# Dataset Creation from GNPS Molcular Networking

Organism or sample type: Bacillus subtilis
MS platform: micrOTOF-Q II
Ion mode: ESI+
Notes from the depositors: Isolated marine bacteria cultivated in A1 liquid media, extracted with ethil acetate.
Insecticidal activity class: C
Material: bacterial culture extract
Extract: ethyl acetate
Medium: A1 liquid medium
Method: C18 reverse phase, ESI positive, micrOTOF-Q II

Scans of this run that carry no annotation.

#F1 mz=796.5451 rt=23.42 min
99.0667 : 64 | 295.1959 : 61 | 321.2383 : 67 | 343.2163 : 71 | 381.7593 : 65 | 412.3007 : 80 | 455.3285 : 75 | 474.2391 : 82 | 499.2896 : 106 | 517.2673 : 131 | 552.3676 : 64 | 588.3802 : 61 | 673.2812 : 59 | 706.5440 : 75 | 779.5247 : 188 | 780.5210 : 128 | 781.5118 : 70 | 796.5372 : 999

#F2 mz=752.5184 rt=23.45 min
121.0609 : 24 | 133.0835 : 15 | 147.0818 : 13 | 277.2124 : 37 | 299.1037 : 15 | 299.1892 : 14 | 304.2311 : 11 | 311.2128 : 13 | 321.2430 : 24 | 397.2431 : 12 | 495.2652 : 10 | 513.2991 : 14 | 623.3547 : 22 | 735.4855 : 188 | 736.4842 : 92 | 737.5050 : 13 | 738.4683 : 11 | 752.5156 : 999

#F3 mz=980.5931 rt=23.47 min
105.0671 : 565 | 270.0257 : 288 | 299.2431 : 298 | 308.2566 : 600 | 438.3220 : 772 | 460.2897 : 303 | 479.3124 : 318 | 487.3439 : 504 | 488.3481 : 399 | 511.3237 : 288 | 517.2574 : 414 | 518.2796 : 363 | 544.2964 : 338 | 547.2922 : 303 | 625.3645 : 404 | 735.4778 : 490 | 736.4666 : 464 | 980.6051 : 999

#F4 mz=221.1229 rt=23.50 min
92.0536 : 330 | 103.0508 : 356 | 104.0468 : 390 | 105.0694 : 457 | 107.0768 : 999 | 115.0537 : 914 | 116.0934 : 339 | 117.0712 : 339 | 119.0766 : 457 | 121.0560 : 313 | 123.1116 : 500 | 135.1295 : 474 | 137.0556 : 390 | 141.9277 : 305 | 144.0736 : 347 | 146.0573 : 279 | 158.0912 : 339 | 165.0509 : 804

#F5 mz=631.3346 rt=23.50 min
279.1775 : 85 | 280.1767 : 44 | 293.1855 : 70 | 353.2298 : 272 | 354.2308 : 57 | 362.2632 : 99 | 363.2713 : 59 | 409.2503 : 44 | 459.2683 : 156 | 460.2835 : 58 | 477.2735 : 999 | 478.2727 : 296 | 479.2849 : 83 | 495.2837 : 420 | 496.2883 : 87 | 497.2890 : 62 | 629.3967 : 47 | 631.3414 : 356

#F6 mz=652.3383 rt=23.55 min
105.0701 : 14 | 109.1017 : 19 | 115.0573 : 16 | 131.0791 : 10 | 142.0653 : 49 | 158.0694 : 8 | 265.1544 : 20 | 317.2045 : 10 | 321.2469 : 13 | 353.2334 : 35 | 362.2545 : 20 | 405.2207 : 9 | 483.2587 : 10 | 637.3176 : 9 | 649.2976 : 13 | 650.3216 : 19 | 650.5090 : 11 | 652.3341 : 999

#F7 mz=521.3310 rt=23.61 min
103.0510 : 44 | 105.0680 : 999 | 106.0777 : 35 | 121.0614 : 41 | 270.0716 : 102 | 288.0852 : 106 | 344.0762 : 36 | 404.1410 : 41 | 501.2606 : 30 | 519.3021 : 53

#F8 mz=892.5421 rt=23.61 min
105.0672 : 999 | 106.0760 : 315 | 280.2662 : 349 | 289.0082 : 280 | 371.1661 : 356 | 386.2289 : 287 | 441.2870 : 280 | 457.3116 : 301 | 459.2558 : 280 | 474.2345 : 280 | 483.2575 : 322 | 534.2747 : 609 | 535.2768 : 787 | 555.2688 : 349 | 565.2816 : 691 | 876.5122 : 568 | 877.4943 : 417 | 878.5200 : 301

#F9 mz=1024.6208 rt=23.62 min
105.0664 : 705 | 106.0755 : 51 | 133.0837 : 134 | 301.1442 : 42 | 373.2166 : 48 | 480.3268 : 40 | 501.2749 : 56 | 517.2703 : 100 | 531.2446 : 80 | 534.2677 : 50 | 565.2849 : 72 | 573.3715 : 58 | 577.3557 : 42 | 689.2909 : 88 | 690.2797 : 53 | 1007.5895 : 59 | 1008.5939 : 67 | 1024.6190 : 999

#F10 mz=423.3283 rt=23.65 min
105.0215 : 273 | 115.0752 : 219 | 154.1183 : 239 | 251.0568 : 224 | 287.1530 : 224 | 294.2120 : 297 | 297.2026 : 234 | 306.2579 : 273 | 323.1111 : 219 | 333.2880 : 258 | 353.2417 : 268 | 363.2441 : 258 | 364.2908 : 999 | 365.3059 : 248 | 377.3169 : 965 | 404.2493 : 365 | 405.2652 : 409 | 421.2925 : 458

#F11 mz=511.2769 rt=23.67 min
91.0494 : 86 | 267.1674 : 71 | 294.2477 : 119 | 295.2042 : 148 | 305.1872 : 251 | 323.2006 : 618 | 324.2121 : 103 | 437.3356 : 99 | 467.2854 : 90 | 468.3152 : 109 | 475.2699 : 95 | 477.2740 : 387 | 478.2702 : 103 | 491.2809 : 119 | 493.2587 : 344 | 494.2612 : 69 | 495.2862 : 999 | 496.2964 : 289

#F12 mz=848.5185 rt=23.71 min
105.0721 : 999 | 106.0709 : 543 | 124.0742 : 285 | 131.0447 : 263 | 295.1826 : 269 | 299.2556 : 571 | 338.2195 : 285 | 390.2686 : 318 | 391.2151 : 269 | 451.2625 : 285 | 495.2623 : 538 | 571.2303 : 302 | 664.9921 : 285 | 831.4888 : 324 | 832.4893 : 895 | 834.4464 : 357 | 835.4996 : 274 | 848.5165 : 900

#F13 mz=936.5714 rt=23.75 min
105.0702 : 697 | 106.0766 : 506 | 127.1115 : 335 | 246.8691 : 322 | 322.2621 : 394 | 324.2810 : 408 | 329.1924 : 361 | 334.2599 : 355 | 397.1263 : 315 | 412.2568 : 848 | 413.2733 : 710 | 423.2875 : 467 | 435.2303 : 335 | 491.5126 : 335 | 549.3061 : 999 | 562.3234 : 624 | 920.5320 : 486 | 921.5378 : 861

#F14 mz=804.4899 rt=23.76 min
105.0676 : 448 | 106.0685 : 116 | 119.0491 : 59 | 121.0597 : 122 | 131.0788 : 57 | 310.1852 : 50 | 373.2086 : 75 | 374.2138 : 88 | 397.2289 : 59 | 417.2467 : 52 | 474.4336 : 55 | 517.2543 : 53 | 549.3060 : 72 | 684.4065 : 79 | 787.4624 : 276 | 788.4642 : 261 | 789.4625 : 67 | 804.4836 : 999

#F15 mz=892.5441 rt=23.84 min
105.0668 : 999 | 106.0738 : 409 | 116.0607 : 150 | 131.0801 : 171 | 357.1934 : 153 | 374.2369 : 195 | 386.1947 : 174 | 403.0108 : 140 | 414.2732 : 211 | 424.4220 : 144 | 443.2780 : 183 | 460.3921 : 153 | 475.2878 : 223 | 498.2542 : 177 | 544.3484 : 199 | 550.3173 : 250 | 876.5104 : 330 | 877.5454 : 284

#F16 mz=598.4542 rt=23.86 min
99.0718 : 233 | 103.0665 : 125 | 105.0595 : 125 | 119.0789 : 130 | 285.1153 : 125 | 316.1251 : 176 | 460.2488 : 280 | 461.2585 : 203 | 477.2964 : 180 | 478.2730 : 271 | 501.2651 : 139 | 536.6037 : 130 | 550.9543 : 125 | 581.4136 : 995 | 582.4211 : 150 | 583.3400 : 132 | 596.3644 : 192 | 598.4468 : 999

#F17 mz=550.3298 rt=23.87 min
120.0839 : 75 | 144.0780 : 63 | 291.0021 : 77 | 295.3129 : 60 | 305.1974 : 59 | 322.2544 : 103 | 336.2505 : 59 | 358.2695 : 116 | 413.2662 : 999 | 414.2657 : 266 | 415.3484 : 77 | 416.2568 : 87 | 419.1573 : 72 | 432.2762 : 91 | 449.2816 : 64 | 516.3299 : 72 | 530.4844 : 60 | 548.2868 : 181

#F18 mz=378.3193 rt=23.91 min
73.0569 : 206 | 92.0598 : 176 | 107.0629 : 153 | 110.0967 : 131 | 130.0780 : 131 | 145.1258 : 999 | 279.2394 : 248 | 287.1156 : 150 | 289.2377 : 180 | 297.2372 : 447 | 307.2194 : 134 | 314.2201 : 131 | 349.2802 : 173 | 360.2334 : 147 | 361.2798 : 153 | 362.2664 : 242 | 363.2437 : 212 | 376.1440 : 176

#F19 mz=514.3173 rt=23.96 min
105.0691 : 112 | 305.1910 : 94 | 323.1933 : 210 | 324.2650 : 89 | 325.2597 : 58 | 444.3623 : 80 | 460.2600 : 104 | 461.2527 : 64 | 468.3095 : 999 | 469.3126 : 340 | 470.3147 : 119 | 477.2698 : 164 | 478.2637 : 94 | 480.2917 : 90 | 495.2806 : 243 | 496.2910 : 141 | 499.2619 : 112 | 514.3138 : 405

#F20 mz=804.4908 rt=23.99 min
105.0689 : 823 | 106.0747 : 83 | 121.0652 : 45 | 131.0812 : 53 | 269.1463 : 31 | 309.1914 : 46 | 312.1455 : 31 | 329.1922 : 53 | 373.2123 : 170 | 374.2224 : 35 | 398.2231 : 54 | 505.2998 : 37 | 683.3784 : 130 | 684.3955 : 44 | 787.4530 : 321 | 788.4620 : 390 | 789.4630 : 158 | 804.4923 : 999

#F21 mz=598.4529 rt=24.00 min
115.0742 : 194 | 117.0923 : 300 | 130.0374 : 400 | 268.1469 : 114 | 273.1999 : 130 | 283.2722 : 137 | 291.2117 : 350 | 294.2315 : 144 | 323.2035 : 142 | 331.2390 : 139 | 332.2411 : 178 | 367.2671 : 203 | 389.2914 : 170 | 477.2637 : 107 | 481.3190 : 106 | 581.4227 : 999 | 582.4313 : 431 | 595.3224 : 156

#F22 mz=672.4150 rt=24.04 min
105.0690 : 999 | 106.0695 : 151 | 121.0623 : 84 | 131.0830 : 108 | 133.0826 : 91 | 147.0790 : 110 | 327.1902 : 110 | 353.2277 : 118 | 373.2125 : 164 | 447.2581 : 94 | 551.3233 : 514 | 552.3228 : 275 | 655.3834 : 699 | 656.3798 : 384 | 657.3570 : 112 | 669.3352 : 87 | 670.4279 : 78 | 672.4069 : 852

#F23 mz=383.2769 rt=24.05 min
97.0266 : 268 | 105.0724 : 641 | 106.0533 : 389 | 251.1380 : 263 | 272.1476 : 237 | 278.2436 : 252 | 295.2357 : 294 | 319.2667 : 279 | 324.2566 : 447 | 337.2824 : 615 | 339.3526 : 515 | 349.2266 : 447 | 350.2665 : 279 | 350.3448 : 258 | 364.2861 : 725 | 366.2885 : 315 | 367.2645 : 494 | 381.2745 : 999

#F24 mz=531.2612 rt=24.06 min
277.2153 : 217 | 322.2746 : 495 | 323.2827 : 250 | 363.1873 : 365 | 380.2552 : 214 | 393.3191 : 250 | 404.2404 : 241 | 433.2630 : 223 | 449.2746 : 211 | 477.2669 : 208 | 497.3457 : 260 | 512.3144 : 299 | 515.2474 : 284 | 515.3493 : 561 | 516.3543 : 275 | 528.3233 : 377 | 529.3264 : 637 | 531.2671 : 999

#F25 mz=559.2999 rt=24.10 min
107.0821 : 166 | 109.1075 : 138 | 268.2087 : 156 | 295.2012 : 999 | 296.2164 : 205 | 323.2053 : 444 | 324.1955 : 220 | 392.3094 : 195 | 447.2633 : 150 | 455.2897 : 366 | 465.2593 : 135 | 483.2777 : 200 | 489.3023 : 724 | 490.3102 : 166 | 499.2720 : 498 | 510.2686 : 200 | 517.2681 : 388 | 527.2609 : 164

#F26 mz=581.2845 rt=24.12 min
107.0465 : 184 | 422.3016 : 77 | 425.3245 : 87 | 445.2820 : 81 | 447.2803 : 96 | 505.2654 : 179 | 509.3148 : 190 | 510.2995 : 138 | 537.2955 : 999 | 538.2889 : 313 | 543.3149 : 77 | 547.3737 : 104 | 552.3181 : 104 | 561.3465 : 77 | 564.4091 : 111 | 565.3890 : 79 | 565.6052 : 99 | 579.3629 : 171

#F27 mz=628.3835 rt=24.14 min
105.0667 : 999 | 106.0721 : 63 | 121.0696 : 101 | 315.1693 : 66 | 373.2068 : 159 | 403.2311 : 209 | 419.2430 : 78 | 479.2990 : 89 | 491.2956 : 58 | 492.2905 : 104 | 495.3242 : 55 | 507.2915 : 600 | 508.2981 : 273 | 611.3529 : 592 | 612.3518 : 204 | 613.3804 : 96 | 626.4135 : 57 | 626.4758 : 54

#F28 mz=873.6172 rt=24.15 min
294.0930 : 188 | 320.2499 : 168 | 338.2730 : 219 | 339.2350 : 192 | 354.0594 : 161 | 393.2741 : 212 | 398.3458 : 999 | 410.2840 : 161 | 412.2658 : 427 | 413.2849 : 486 | 423.3234 : 180 | 456.2265 : 172 | 471.2538 : 180 | 579.2930 : 165 | 841.5911 : 200 | 857.5645 : 208 | 858.6075 : 599 | 859.5292 : 266

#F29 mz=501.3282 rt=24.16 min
105.0671 : 67 | 108.0784 : 102 | 109.0987 : 72 | 124.0741 : 50 | 126.0896 : 38 | 294.2463 : 999 | 295.2397 : 115 | 324.1881 : 36 | 365.2503 : 52 | 409.2977 : 53 | 417.2467 : 68 | 433.2311 : 61 | 440.2844 : 42 | 481.2941 : 47 | 482.3876 : 46 | 498.3702 : 38 | 499.1973 : 56 | 499.3488 : 77

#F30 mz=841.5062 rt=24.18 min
277.2166 : 504 | 295.2007 : 533 | 303.1340 : 485 | 305.2011 : 476 | 324.0811 : 542 | 448.2835 : 761 | 493.2664 : 685 | 494.3031 : 628 | 499.2548 : 685 | 527.3180 : 495 | 540.8739 : 495 | 547.2726 : 571 | 597.3567 : 523 | 702.2861 : 485 | 788.4868 : 999 | 789.4894 : 723 | 807.4832 : 790 | 824.5334 : 533

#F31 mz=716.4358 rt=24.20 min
103.0561 : 55 | 105.0691 : 728 | 106.0741 : 69 | 121.0607 : 27 | 133.0804 : 44 | 269.1570 : 45 | 327.1942 : 24 | 357.2096 : 29 | 373.2185 : 46 | 374.2245 : 37 | 417.2412 : 30 | 595.3508 : 290 | 596.3492 : 98 | 699.4096 : 602 | 700.4183 : 240 | 701.4123 : 47 | 714.4040 : 28 | 716.4409 : 999

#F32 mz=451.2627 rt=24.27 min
91.0540 : 144 | 94.0575 : 192 | 107.0777 : 224 | 271.1559 : 128 | 279.2238 : 132 | 295.1652 : 128 | 308.2529 : 132 | 337.2708 : 112 | 357.2804 : 999 | 358.2749 : 173 | 359.2698 : 112 | 379.3173 : 121 | 388.2622 : 203 | 407.2623 : 134 | 433.2667 : 196 | 434.2619 : 157 | 449.3084 : 248 | 451.2690 : 741

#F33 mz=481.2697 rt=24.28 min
94.0600 : 60 | 118.0613 : 149 | 130.0640 : 166 | 280.2311 : 68 | 328.2910 : 53 | 363.2787 : 194 | 364.2941 : 49 | 365.2854 : 50 | 389.2653 : 65 | 391.2781 : 144 | 409.2806 : 558 | 410.2856 : 123 | 434.3283 : 999 | 435.3098 : 285 | 436.2710 : 76 | 437.2992 : 63 | 463.2612 : 49 | 479.2769 : 71

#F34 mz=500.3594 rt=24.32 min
101.0620 : 284 | 105.0258 : 289 | 108.0774 : 578 | 121.0907 : 273 | 130.0330 : 294 | 264.1495 : 263 | 272.1560 : 500 | 281.2065 : 389 | 299.1256 : 279 | 325.2741 : 268 | 364.2676 : 347 | 368.2424 : 326 | 409.2805 : 273 | 459.2585 : 373 | 462.2594 : 358 | 480.3077 : 899 | 481.3174 : 315 | 498.2785 : 999

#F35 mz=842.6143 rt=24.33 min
269.1861 : 285 | 288.2213 : 314 | 294.1782 : 428 | 363.2591 : 274 | 423.0722 : 291 | 435.3206 : 445 | 436.3396 : 394 | 445.2657 : 365 | 476.2645 : 274 | 487.2331 : 325 | 499.2702 : 348 | 597.3246 : 382 | 615.1307 : 285 | 745.6002 : 508 | 763.6136 : 434 | 807.6194 : 434 | 825.5932 : 285 | 842.6239 : 999

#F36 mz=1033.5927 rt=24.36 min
329.2064 : 999 | 330.2169 : 296 | 343.2206 : 229 | 357.2015 : 349 | 429.2769 : 115 | 457.2552 : 180 | 499.2506 : 87 | 517.2623 : 81 | 518.2852 : 102 | 528.3226 : 148 | 529.3416 : 87 | 542.3029 : 100 | 596.3196 : 126 | 966.4957 : 136 | 1016.5636 : 787 | 1017.5598 : 311 | 1018.5582 : 138 | 1033.5940 : 415

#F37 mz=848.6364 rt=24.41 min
118.0816 : 173 | 296.1983 : 281 | 299.2594 : 264 | 334.1333 : 178 | 341.1223 : 182 | 344.1192 : 206 | 396.1956 : 186 | 400.3737 : 178 | 408.3061 : 223 | 421.2425 : 227 | 437.2295 : 198 | 441.2444 : 198 | 465.3457 : 186 | 496.2664 : 178 | 499.2620 : 264 | 553.2965 : 178 | 832.5984 : 999 | 848.6346 : 652

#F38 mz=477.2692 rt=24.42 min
91.0527 : 553 | 105.0618 : 467 | 117.0706 : 388 | 133.0914 : 363 | 293.1869 : 310 | 297.1067 : 281 | 305.2118 : 446 | 319.1720 : 553 | 322.2618 : 652 | 343.2191 : 330 | 423.3236 : 277 | 434.3115 : 396 | 441.2633 : 595 | 459.2901 : 557 | 460.2598 : 999 | 461.2817 : 409 | 462.2471 : 293 | 475.3204 : 949

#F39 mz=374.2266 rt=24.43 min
97.1090 : 232 | 109.0621 : 296 | 110.0602 : 407 | 122.0653 : 226 | 275.2403 : 279 | 283.2557 : 325 | 315.2449 : 308 | 319.2401 : 290 | 321.2612 : 290 | 326.2529 : 232 | 328.1740 : 232 | 340.2221 : 308 | 343.0650 : 250 | 354.3259 : 232 | 355.2659 : 993 | 356.2747 : 366 | 357.2530 : 244 | 372.2622 : 999

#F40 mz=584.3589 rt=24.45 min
105.0684 : 639 | 106.0736 : 53 | 269.1541 : 62 | 271.1620 : 65 | 315.1830 : 40 | 316.1087 : 52 | 355.2652 : 88 | 359.2057 : 546 | 360.2091 : 58 | 373.2564 : 42 | 414.2968 : 86 | 415.3067 : 71 | 463.2685 : 999 | 464.2736 : 223 | 465.2634 : 55 | 567.3282 : 261 | 568.3328 : 81 | 582.3237 : 57

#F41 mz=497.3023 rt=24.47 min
109.0941 : 77 | 130.0419 : 105 | 281.1890 : 226 | 282.1850 : 77 | 297.1137 : 160 | 299.1941 : 63 | 424.2284 : 70 | 432.2432 : 65 | 433.2623 : 67 | 442.2362 : 106 | 443.2524 : 148 | 450.2661 : 72 | 460.2576 : 181 | 461.2690 : 223 | 462.2759 : 72 | 477.2812 : 218 | 479.2857 : 999 | 480.2934 : 266

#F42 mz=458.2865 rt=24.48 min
103.0498 : 118 | 105.0644 : 184 | 108.0801 : 87 | 109.1042 : 165 | 142.0811 : 127 | 157.0973 : 130 | 277.2003 : 130 | 295.2030 : 999 | 296.2067 : 238 | 305.1913 : 211 | 323.2024 : 546 | 337.2270 : 138 | 382.2406 : 102 | 412.2859 : 739 | 425.2596 : 94 | 438.3207 : 119 | 440.2827 : 388 | 456.3028 : 227

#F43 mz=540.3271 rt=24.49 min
105.0692 : 864 | 106.0838 : 122 | 109.1000 : 132 | 147.0832 : 81 | 270.0341 : 128 | 292.0527 : 170 | 315.1819 : 976 | 322.2746 : 132 | 336.2924 : 81 | 355.2536 : 264 | 419.2419 : 999 | 420.2436 : 181 | 426.1054 : 101 | 521.3261 : 96 | 523.3102 : 194 | 524.3171 : 189 | 525.3349 : 80 | 537.3541 : 104

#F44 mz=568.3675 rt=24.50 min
109.0934 : 71 | 321.2517 : 41 | 332.2334 : 37 | 337.2532 : 50 | 339.2653 : 95 | 355.2820 : 62 | 380.3196 : 45 | 381.3360 : 78 | 414.3010 : 999 | 415.3015 : 323 | 523.2764 : 55 | 535.2972 : 37 | 549.3342 : 69 | 550.3371 : 45 | 551.2770 : 77 | 565.4753 : 185 | 566.4987 : 72 | 568.3721 : 57

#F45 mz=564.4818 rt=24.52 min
98.0933 : 57 | 105.0718 : 32 | 107.0763 : 39 | 145.1002 : 33 | 293.2213 : 32 | 312.1741 : 30 | 321.2455 : 32 | 355.2567 : 41 | 380.3319 : 482 | 381.3321 : 167 | 411.2958 : 44 | 414.3010 : 359 | 544.3215 : 35 | 546.3187 : 45 | 547.2689 : 68 | 549.3167 : 32 | 562.3678 : 66 | 564.4742 : 999

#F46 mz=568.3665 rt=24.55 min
105.0735 : 37 | 109.1004 : 32 | 121.0976 : 53 | 122.0662 : 31 | 135.1118 : 41 | 270.0341 : 31 | 321.2568 : 57 | 337.2484 : 104 | 339.2689 : 125 | 414.3007 : 999 | 415.3024 : 313 | 416.2947 : 73 | 432.2999 : 32 | 499.3766 : 123 | 500.3817 : 52 | 517.3892 : 127 | 518.4014 : 32 | 565.4606 : 70

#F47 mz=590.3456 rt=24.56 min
108.0755 : 24 | 110.0527 : 38 | 262.0971 : 31 | 293.2044 : 28 | 305.2075 : 22 | 308.2606 : 33 | 318.2417 : 26 | 322.2704 : 72 | 325.2969 : 29 | 376.0321 : 30 | 409.2698 : 24 | 415.3058 : 42 | 454.2979 : 110 | 455.2881 : 70 | 477.2574 : 24 | 479.2823 : 57 | 588.3624 : 43 | 590.3421 : 999

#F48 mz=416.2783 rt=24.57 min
103.0471 : 42 | 105.0703 : 67 | 107.0821 : 47 | 120.0776 : 36 | 270.0722 : 55 | 277.2184 : 69 | 280.2256 : 79 | 295.2233 : 97 | 298.2397 : 50 | 302.1022 : 187 | 365.3027 : 59 | 370.2763 : 999 | 371.2786 : 372 | 372.2896 : 50 | 386.2739 : 116 | 387.2846 : 65 | 414.2894 : 116

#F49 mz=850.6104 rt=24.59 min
114.0897 : 271 | 121.1013 : 278 | 305.1600 : 296 | 323.0817 : 333 | 349.0762 : 271 | 359.1712 : 296 | 423.2360 : 426 | 426.2778 : 444 | 446.7635 : 278 | 476.3222 : 302 | 479.3493 : 321 | 481.3013 : 438 | 482.2498 : 302 | 497.2326 : 426 | 682.4317 : 290 | 834.5693 : 999 | 835.4058 : 339 | 850.6071 : 721

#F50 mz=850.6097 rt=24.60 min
123.1394 : 269 | 153.0721 : 280 | 276.2266 : 310 | 299.0579 : 269 | 373.2640 : 315 | 377.2607 : 280 | 390.2301 : 298 | 441.2708 : 304 | 447.2862 : 286 | 476.2762 : 280 | 478.2972 : 403 | 530.2629 : 304 | 555.2124 : 350 | 556.2327 : 391 | 584.3991 : 286 | 810.5342 : 280 | 834.5873 : 999 | 850.6068 : 771

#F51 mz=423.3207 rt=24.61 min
100.0766 : 43 | 108.0814 : 80 | 128.0687 : 30 | 136.0743 : 64 | 290.2448 : 38 | 308.2572 : 999 | 309.2604 : 196 | 310.2624 : 30

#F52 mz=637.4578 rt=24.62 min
95.0764 : 86 | 128.1072 : 99 | 322.2690 : 94 | 349.2396 : 80 | 353.2139 : 114 | 371.2518 : 80 | 411.2595 : 102 | 429.2462 : 75 | 477.3112 : 84 | 479.2782 : 98 | 483.3951 : 999 | 484.3986 : 209 | 501.4081 : 274 | 502.4093 : 147 | 619.4538 : 609 | 620.4468 : 298 | 634.4988 : 89 | 635.3373 : 225

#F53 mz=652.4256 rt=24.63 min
268.1937 : 138 | 270.0223 : 195 | 295.2066 : 148 | 303.1674 : 134 | 323.2042 : 166 | 491.2871 : 290 | 495.2796 : 159 | 501.2657 : 208 | 601.2930 : 999 | 602.2971 : 504 | 603.2759 : 247 | 619.3008 : 440 | 620.3164 : 352 | 633.3203 : 180 | 637.4112 : 373 | 638.3974 : 134 | 649.4027 : 292 | 650.4173 : 166

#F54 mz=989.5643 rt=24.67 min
432.2486 : 64 | 433.2567 : 51 | 442.2453 : 39 | 448.2437 : 31 | 459.2744 : 32 | 460.2438 : 219 | 461.2487 : 147 | 477.2751 : 999 | 478.2769 : 694 | 479.2774 : 203 | 480.2750 : 30 | 495.2815 : 148 | 496.2941 : 94 | 497.2889 : 57 | 499.2600 : 37

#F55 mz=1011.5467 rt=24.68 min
499.2558 : 999 | 500.2576 : 451 | 501.2576 : 90 | 517.2649 : 914 | 518.2701 : 463 | 519.2796 : 125 | 520.1962 : 31 | 558.2974 : 31 | 1011.5456 : 85

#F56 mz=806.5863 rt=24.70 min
130.0471 : 63 | 135.1223 : 61 | 287.2667 : 57 | 316.1091 : 79 | 389.1979 : 76 | 403.2911 : 57 | 455.2614 : 61 | 519.2877 : 63 | 523.3481 : 78 | 537.4713 : 99 | 591.3644 : 75 | 657.4380 : 57 | 727.9514 : 75 | 745.4427 : 60 | 789.5511 : 118 | 790.5563 : 258 | 791.5605 : 117 | 806.5768 : 999

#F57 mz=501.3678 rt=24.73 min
108.0788 : 76 | 128.0699 : 30 | 136.0682 : 65 | 308.2579 : 40 | 322.2719 : 999 | 323.2787 : 235 | 329.2018 : 45 | 336.2507 : 47 | 364.2436 : 81 | 365.2299 : 38 | 445.8265 : 31 | 481.2953 : 54 | 499.3083 : 149 | 501.3683 : 85

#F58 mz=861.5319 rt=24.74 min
101.0536 : 141 | 133.0826 : 111 | 324.3246 : 179 | 354.2958 : 111 | 367.2372 : 181 | 371.2232 : 107 | 427.2756 : 114 | 427.3953 : 213 | 456.3201 : 197 | 477.2605 : 273 | 482.2224 : 123 | 499.2532 : 705 | 500.2686 : 137 | 501.2678 : 218 | 517.2709 : 999 | 518.2668 : 705 | 568.8862 : 123 | 685.5089 : 190

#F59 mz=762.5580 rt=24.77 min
133.0844 : 23 | 270.0384 : 57 | 287.2546 : 43 | 309.1701 : 23 | 316.1189 : 23 | 393.3111 : 19 | 397.2518 : 25 | 441.2716 : 19 | 501.2683 : 23 | 517.2698 : 49 | 591.3397 : 24 | 745.5352 : 234 | 746.5378 : 98 | 746.7567 : 20 | 747.5403 : 60 | 760.3766 : 29 | 760.5607 : 54 | 762.5563 : 999

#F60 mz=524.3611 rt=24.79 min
106.0627 : 414 | 107.0860 : 373 | 265.1721 : 379 | 266.2139 : 350 | 278.1516 : 345 | 292.1489 : 316 | 322.2950 : 500 | 327.1816 : 391 | 333.2349 : 327 | 337.2802 : 333 | 416.2294 : 304 | 463.3283 : 477 | 477.2906 : 356 | 487.3762 : 396 | 497.8264 : 310 | 503.3333 : 316 | 506.3418 : 310 | 522.2950 : 999

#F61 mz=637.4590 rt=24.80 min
105.0658 : 45 | 109.0934 : 60 | 128.1093 : 63 | 145.1363 : 61 | 483.3914 : 999 | 484.3871 : 235 | 484.5812 : 68 | 485.4023 : 77 | 501.3993 : 52 | 502.4109 : 37 | 601.2914 : 105 | 602.2883 : 60 | 619.4442 : 573 | 620.4522 : 252 | 621.4492 : 48 | 634.3914 : 33 | 635.4493 : 40 | 637.4555 : 539

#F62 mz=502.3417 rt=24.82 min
109.1051 : 383 | 121.0588 : 321 | 291.2301 : 490 | 292.2274 : 285 | 295.2078 : 508 | 309.1915 : 281 | 322.2682 : 999 | 323.2813 : 254 | 363.2784 : 232 | 364.2501 : 352 | 412.2971 : 326 | 413.2914 : 281 | 447.2934 : 312 | 451.3424 : 263 | 486.2618 : 236 | 499.3744 : 321 | 500.2760 : 633 | 500.3837 : 700

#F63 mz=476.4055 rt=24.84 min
122.0593 : 164 | 127.0732 : 735 | 139.0726 : 340 | 281.1968 : 360 | 308.2511 : 238 | 345.2189 : 202 | 356.2443 : 258 | 432.2514 : 565 | 434.2779 : 362 | 442.2373 : 404 | 443.2485 : 308 | 448.2357 : 164 | 457.2534 : 194 | 460.2498 : 783 | 461.2527 : 350 | 462.2485 : 192 | 474.3167 : 783 | 476.4054 : 999

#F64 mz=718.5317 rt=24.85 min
109.0978 : 17 | 287.2563 : 78 | 309.1785 : 35 | 353.2211 : 18 | 377.2477 : 18 | 397.2358 : 18 | 479.2948 : 38 | 547.3340 : 28 | 569.4327 : 21 | 603.5220 : 24 | 701.4993 : 228 | 702.5057 : 165 | 702.6893 : 19 | 703.5152 : 34 | 715.4578 : 21 | 716.3551 : 25 | 716.4988 : 32 | 718.5275 : 999

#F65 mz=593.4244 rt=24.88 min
95.0757 : 193 | 284.1642 : 187 | 295.2210 : 305 | 304.2589 : 230 | 322.2768 : 999 | 323.2722 : 367 | 355.2622 : 819 | 383.3282 : 211 | 398.2887 : 191 | 479.2868 : 663 | 480.3672 : 560 | 481.3714 : 180 | 508.3730 : 460 | 509.3831 : 307 | 542.2866 : 300 | 558.2974 : 238 | 577.3129 : 259 | 578.3157 : 211

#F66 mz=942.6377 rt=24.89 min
275.0869 : 573 | 367.2715 : 733 | 380.0361 : 613 | 428.4178 : 679 | 460.2447 : 626 | 461.4352 : 693 | 475.3273 : 759 | 477.2825 : 786 | 479.2974 : 666 | 482.2222 : 586 | 497.3142 : 626 | 509.2799 : 586 | 513.2955 : 559 | 539.2513 : 999 | 564.8818 : 719 | 604.4464 : 653 | 704.2491 : 559 | 706.2537 : 626

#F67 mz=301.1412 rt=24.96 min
98.9543 : 31 | 137.0012 : 16 | 245.0843 : 33 | 258.2338 : 26 | 262.1895 : 34 | 268.1556 : 15 | 282.8192 : 16 | 299.2014 : 35 | 301.1417 : 999

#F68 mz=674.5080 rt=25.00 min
133.0867 : 31 | 270.0261 : 21 | 287.2581 : 68 | 288.2534 : 22 | 296.2454 : 20 | 309.1811 : 36 | 333.1901 : 22 | 353.2217 : 30 | 393.3039 : 20 | 397.2323 : 39 | 441.2762 : 25 | 460.2968 : 23 | 503.3094 : 71 | 569.4086 : 21 | 657.4751 : 514 | 658.4774 : 180 | 659.4744 : 59 | 674.5031 : 999

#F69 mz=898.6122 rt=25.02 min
169.0986 : 330 | 270.0783 : 330 | 288.0924 : 387 | 322.2719 : 330 | 435.2293 : 370 | 475.3182 : 338 | 477.2823 : 822 | 478.2636 : 483 | 501.2602 : 483 | 518.2821 : 379 | 530.3082 : 338 | 540.2535 : 653 | 542.1494 : 894 | 703.2850 : 395 | 761.4288 : 443 | 865.5543 : 362 | 882.5343 : 403 | 884.5688 : 999

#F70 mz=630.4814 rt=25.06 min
133.0847 : 49 | 287.2598 : 100 | 308.2527 : 41 | 309.1897 : 40 | 327.2002 : 56 | 397.2403 : 56 | 459.2823 : 154 | 477.2739 : 87 | 479.3017 : 62 | 495.2968 : 47 | 496.3234 : 51 | 525.3926 : 40 | 569.4291 : 40 | 613.4479 : 672 | 614.4569 : 226 | 615.4511 : 96 | 628.4517 : 38 | 630.4796 : 999

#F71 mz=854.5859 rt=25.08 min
121.0579 : 222 | 381.2594 : 415 | 383.2061 : 227 | 391.2993 : 449 | 392.2903 : 304 | 456.3555 : 265 | 473.2679 : 236 | 477.2966 : 294 | 489.2660 : 989 | 490.2581 : 531 | 515.3620 : 343 | 789.4385 : 227 | 837.5701 : 261 | 838.3503 : 251 | 838.5633 : 517 | 839.5630 : 531 | 840.5662 : 232 | 854.5951 : 999

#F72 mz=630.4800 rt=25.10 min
133.0821 : 46 | 279.1722 : 54 | 287.2631 : 83 | 301.1458 : 26 | 309.2112 : 33 | 353.2163 : 38 | 415.2523 : 29 | 459.2737 : 144 | 460.2729 : 50 | 477.2759 : 321 | 478.2736 : 118 | 479.2934 : 37 | 495.2825 : 106 | 569.4191 : 50 | 613.4509 : 599 | 614.4549 : 257 | 615.4574 : 57 | 630.4750 : 999

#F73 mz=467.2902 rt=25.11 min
105.0707 : 173 | 109.1010 : 611 | 267.1737 : 403 | 281.1917 : 160 | 305.1889 : 245 | 308.2589 : 194 | 319.2054 : 170 | 322.2768 : 800 | 323.1989 : 321 | 337.2243 : 208 | 347.2030 : 572 | 364.2271 : 470 | 365.2130 : 999 | 366.2109 : 360 | 382.2415 : 204 | 449.3163 : 264 | 450.2802 : 206 | 465.2989 : 306

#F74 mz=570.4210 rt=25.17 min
94.0637 : 160 | 133.0817 : 327 | 177.1225 : 142 | 272.2234 : 162 | 279.1660 : 205 | 301.1410 : 622 | 359.2623 : 140 | 461.2833 : 196 | 465.3186 : 144 | 525.2909 : 162 | 535.3069 : 162 | 537.4750 : 140 | 553.3810 : 778 | 554.4056 : 392 | 555.3998 : 286 | 567.4370 : 147 | 568.4363 : 338 | 570.4144 : 999
